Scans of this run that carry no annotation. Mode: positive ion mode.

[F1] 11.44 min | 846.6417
x = [197.083,226.950,240.239,527.118,577.040,604.460,761.604,782.617,844.052,846.639]
h = [0.204,0.226,0.219,0.196,0.252,0.346,0.191,0.178,0.188,1.000]

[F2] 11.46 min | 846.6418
x = [201.053,351.161,355.071,390.182,567.397,605.582,781.598,844.600,845.119,846.637]
h = [0.142,0.207,0.152,0.163,0.133,0.154,0.173,0.211,0.157,1.000]

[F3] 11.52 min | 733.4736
x = [134.982,144.101,236.151,237.166,456.362,474.378,475.383,480.370,498.379,621.481]
h = [0.092,0.084,0.337,0.063,0.132,1.000,0.181,0.090,0.541,0.076]

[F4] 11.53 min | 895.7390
x = [205.200,317.212,319.222,613.462,671.503,759.596,824.412,892.697,893.700,895.734]
h = [0.161,0.161,0.155,0.140,0.150,0.231,0.158,0.142,0.142,1.000]

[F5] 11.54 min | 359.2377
x = [121.063,270.077,341.152,359.239]
h = [0.057,0.061,0.159,1.000]

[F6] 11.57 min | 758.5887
x = [236.155,393.296,480.371,498.375,499.380,671.519,672.523,673.527,684.544,758.594]
h = [0.242,0.066,0.135,0.743,0.223,1.000,0.361,0.106,0.195,0.361]

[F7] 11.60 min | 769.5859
x = [195.101,291.122,299.148,412.276,437.763,459.390,479.836,499.370,643.056,765.639]
h = [0.756,0.639,0.765,0.689,0.790,0.639,1.000,0.798,0.773,0.782]

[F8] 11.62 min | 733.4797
x = [144.103,236.151,456.365,474.335,474.378,475.380,480.372,498.378,499.386,621.489]
h = [0.105,0.257,0.188,0.070,1.000,0.245,0.138,0.398,0.089,0.071]

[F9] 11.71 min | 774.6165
x = [154.992,322.973,391.286,574.240,727.459,738.014,770.608,771.591,772.597,774.624]
h = [0.155,0.176,0.172,0.169,0.174,0.176,0.153,0.243,0.278,1.000]

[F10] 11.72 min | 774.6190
x = [195.010,418.978,471.219,529.049,620.447,724.851,770.605,771.604,772.624,774.620]
h = [0.141,0.130,0.125,0.152,0.133,0.166,0.136,0.215,0.264,1.000]

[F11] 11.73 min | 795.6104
x = [95.079,195.103,210.051,642.061,707.509,711.311,725.055,769.625,793.494,795.612]
h = [0.145,0.240,0.228,0.143,0.186,0.156,0.167,0.160,0.274,1.000]

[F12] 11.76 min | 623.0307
x = [311.942,331.960,351.963,393.969,413.975,416.953,477.992,540.006,558.029,623.032]
h = [0.224,0.336,0.174,0.401,0.355,0.211,0.482,0.954,0.314,1.000]

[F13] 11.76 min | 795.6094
x = [221.088,245.135,493.407,514.366,515.370,518.316,755.297,755.367,793.484,795.614]
h = [0.143,0.113,0.181,0.219,0.478,0.118,0.121,0.132,0.245,1.000]

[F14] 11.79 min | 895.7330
x = [152.092,317.220,577.512,578.536,671.531,672.523,673.522,758.556,759.599,895.735]
h = [0.197,0.170,0.152,0.159,0.200,0.232,0.245,0.290,0.322,1.000]

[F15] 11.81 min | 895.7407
x = [319.249,320.229,465.961,600.493,671.517,758.585,759.587,761.521,893.716,895.733]
h = [0.293,0.175,0.205,0.183,0.225,0.207,0.195,0.179,0.339,1.000]

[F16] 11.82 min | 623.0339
x = [291.928,373.966,393.975,413.977,476.012,477.990,540.008,541.013,558.011,623.032]
h = [0.149,0.163,0.152,0.151,0.204,0.239,0.881,0.142,0.356,1.000]

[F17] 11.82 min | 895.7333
x = [316.357,319.231,522.957,600.501,642.522,671.526,758.594,892.713,893.719,895.738]
h = [0.109,0.175,0.144,0.121,0.129,0.318,0.304,0.255,0.561,1.000]

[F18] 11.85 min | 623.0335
x = [212.912,351.962,393.965,395.955,540.010,541.021,558.033,558.998,619.351,623.034]
h = [0.178,0.185,0.168,0.193,0.813,0.245,0.203,0.205,0.201,1.000]

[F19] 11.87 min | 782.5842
x = [141.119,184.073,333.133,415.283,416.306,427.036,621.453,695.520,696.522,709.553]
h = [0.161,1.000,0.178,0.198,0.166,0.181,0.154,0.842,0.351,0.151]

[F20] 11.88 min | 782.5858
x = [170.094,184.076,694.518,695.523,696.519,697.520,708.559,736.994,739.405,782.588]
h = [0.150,0.976,0.142,1.000,0.479,0.282,0.151,0.148,0.203,0.363]

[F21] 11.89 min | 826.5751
x = [359.027,517.047,610.445,671.462,671.520,684.585,758.575,758.686,759.234,760.613]
h = [0.139,0.153,0.137,0.243,1.000,0.146,0.482,0.243,0.160,0.185]

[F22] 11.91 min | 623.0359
x = [164.911,186.963,248.986,391.979,393.971,475.989,477.986,540.008,558.034,623.035]
h = [0.103,0.102,0.124,0.136,0.210,0.102,0.186,0.806,0.141,1.000]

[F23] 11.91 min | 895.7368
x = [319.217,321.232,599.490,612.499,639.482,758.578,802.580,825.311,893.711,895.734]
h = [0.279,0.214,0.166,0.156,0.192,0.226,0.164,0.158,0.169,1.000]

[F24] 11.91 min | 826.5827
x = [257.133,671.516,672.501,672.542,684.529,685.556,758.610,759.576,760.612,792.575]
h = [0.146,1.000,0.136,0.201,0.220,0.146,0.419,0.268,0.127,0.127]

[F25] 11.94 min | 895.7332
x = [261.001,317.214,319.226,340.294,613.517,671.511,758.577,765.570,893.728,895.732]
h = [0.131,0.208,0.139,0.164,0.131,0.199,0.258,0.158,0.143,1.000]

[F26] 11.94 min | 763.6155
x = [164.011,236.147,480.369,498.377,499.379,500.394,672.519,760.607,761.612,763.624]
h = [0.151,0.423,0.237,0.807,0.525,0.245,0.223,1.000,0.715,0.186]

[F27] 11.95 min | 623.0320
x = [333.957,393.964,455.991,475.993,478.000,478.986,539.788,540.002,558.018,623.038]
h = [0.214,0.270,0.270,0.216,0.329,0.159,0.147,1.000,0.308,0.614]

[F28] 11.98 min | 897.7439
x = [134.980,276.159,319.223,320.230,641.498,671.498,675.022,758.601,895.735,897.754]
h = [0.155,0.162,0.200,0.156,0.185,0.216,0.194,0.216,1.000,0.942]

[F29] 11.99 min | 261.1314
x = [137.109,147.103,150.111,176.117,210.891,215.889,216.126,245.157,261.135]
h = [0.150,0.091,0.151,0.089,0.077,0.079,0.063,0.086,1.000]

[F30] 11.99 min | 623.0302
x = [331.952,333.945,455.979,456.995,475.988,477.987,540.009,541.004,607.738,623.035]
h = [0.370,0.265,0.247,0.188,0.149,0.531,1.000,0.181,0.181,0.967]

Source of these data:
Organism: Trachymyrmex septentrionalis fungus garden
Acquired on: maXis
Latitude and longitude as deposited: 34.68 N, 78.60 W
Material: fungus garden
Method: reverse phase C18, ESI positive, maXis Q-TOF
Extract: dichloromethane-methanol 2:1
Dataset: IIN - Fungus-growing T. septentrionalis Gardens Extracts LC-MS/MS
Accession: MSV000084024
